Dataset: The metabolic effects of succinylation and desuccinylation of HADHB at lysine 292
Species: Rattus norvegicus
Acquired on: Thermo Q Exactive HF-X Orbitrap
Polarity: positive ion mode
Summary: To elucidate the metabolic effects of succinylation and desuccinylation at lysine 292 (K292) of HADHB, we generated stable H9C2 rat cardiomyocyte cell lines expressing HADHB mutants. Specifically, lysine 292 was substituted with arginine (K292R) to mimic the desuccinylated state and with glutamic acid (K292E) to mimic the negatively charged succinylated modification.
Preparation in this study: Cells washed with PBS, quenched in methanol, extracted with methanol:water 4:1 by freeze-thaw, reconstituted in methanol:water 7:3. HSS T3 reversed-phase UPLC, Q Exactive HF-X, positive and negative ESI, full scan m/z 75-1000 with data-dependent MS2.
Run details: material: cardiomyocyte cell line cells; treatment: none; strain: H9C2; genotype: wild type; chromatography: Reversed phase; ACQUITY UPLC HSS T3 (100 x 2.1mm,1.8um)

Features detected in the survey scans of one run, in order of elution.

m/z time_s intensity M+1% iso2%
247.1684 359 4.0e6 - -
145.1014 359 4.0e6 - -
261.1846 359 3.9e6 - -
323.2665 359 3.8e6 - -
91.8501 359 3.6e6 - -
206.4027 359 3.5e6 - -
115.0543 359 3.5e6 - -
216.1828 359 3.0e6 - -
243.2047 359 3.0e6 - -
313.2151 359 2.9e6 - -
246.1589 359 2.9e6 - -
486.3730 359 2.8e6 - -
93.6268 359 2.7e6 - -
206.6536 359 2.4e6 - -
432.2932 359 2.4e6 73 -
107.5841 359 2.4e6 - -
259.2358 359 2.4e6 - -
488.3504 359 2.0e6 - -
258.2286 359 1.9e6 - -
199.1479 359 1.8e6 - -
89.5689 359 1.8e6 - -
117.0703 359 1.7e6 - -
80.0500 359 9.3e6 - -
245.1534 359 7.5e6 - -
89.8201 359 6.0e6 - -
94.3224 359 5.5e6 - -
267.1625 359 4.8e6 - -
551.2910 359 4.4e6 41 52
89.8233 359 4.2e6 - -
821.6132 359 3.8e6 - -
355.2643 359 3.7e6 - -
91.9581 359 3.6e6 - -
225.1491 359 3.5e6 - -
94.3263 359 3.5e6 - -
841.6515 359 3.3e6 - -
248.1747 359 3.3e6 - -
259.1695 359 3.2e6 - -
429.3414 359 3.2e6 - -
340.2715 359 3.2e6 - -
247.1330 359 2.9e6 - -
357.2760 359 2.8e6 - -
347.1467 359 2.7e6 - -
159.1168 359 2.7e6 - -
205.0864 359 2.6e6 - -
414.3306 359 2.6e6 - -
128.0623 359 2.3e6 - -
374.2361 359 2.3e6 - -
133.1015 359 2.3e6 - -
273.1854 359 2.2e6 - -
90.0712 359 2.1e6 - -
227.1428 359 2.1e6 - -
107.5882 359 2.0e6 - -
93.7386 359 1.9e6 - -
231.2038 359 1.9e6 - -
420.1985 359 1.7e6 - -
647.9350 359 1.6e6 - -
675.5487 359 1.5e6 - -
257.2665 359 1.4e6 - -
511.2968 360 8.9e6 35 -
400.1962 360 3.5e6 - -
245.2668 360 2.6e6 - -
510.2671 360 2.2e6 - -
332.3156 360 2.1e6 - -
219.1864 360 2.0e6 - -
131.0856 360 1.4e6 - -
146.0187 360 1.4e6 - -
308.2790 360 1.3e6 - -
309.2046 360 1.2e6 - -
249.1488 361 3.5e6 - -
224.0202 361 3.3e6 - -
141.0913 361 2.0e6 - -
163.0751 361 1.9e6 - -
397.2162 362 5.0e6 28 -
275.1856 362 3.6e6 - -
297.1678 362 2.8e6 - -
249.2062 362 2.0e6 - -
223.1696 362 2.0e6 - -
231.1378 362 1.5e6 - -
518.2921 362 9.2e5 - -
151.0615 362 7.4e5 - -
233.1175 362 9.5e6 - -
403.2257 362 4.4e6 - -
168.1385 362 3.5e6 - -
222.0411 362 3.1e6 - -
177.1272 362 2.5e6 - -
473.3531 362 2.0e6 - -
271.1877 362 1.9e6 - -
191.1069 362 1.4e6 - -
133.5303 362 1.1e6 - -
91.5052 362 1.1e6 - -
536.1645 362 9.9e5 - -
310.1130 362 9.5e5 - -
304.2850 363 4.5e6 - -
120.0256 363 1.5e6 - -
133.0327 363 1.1e6 - -
90.5264 363 1.1e6 - -
99.0808 363 9.8e5 - -
143.0342 363 9.6e5 - -
325.1680 364 7.3e6 31 -
344.2621 364 5.3e6 - -
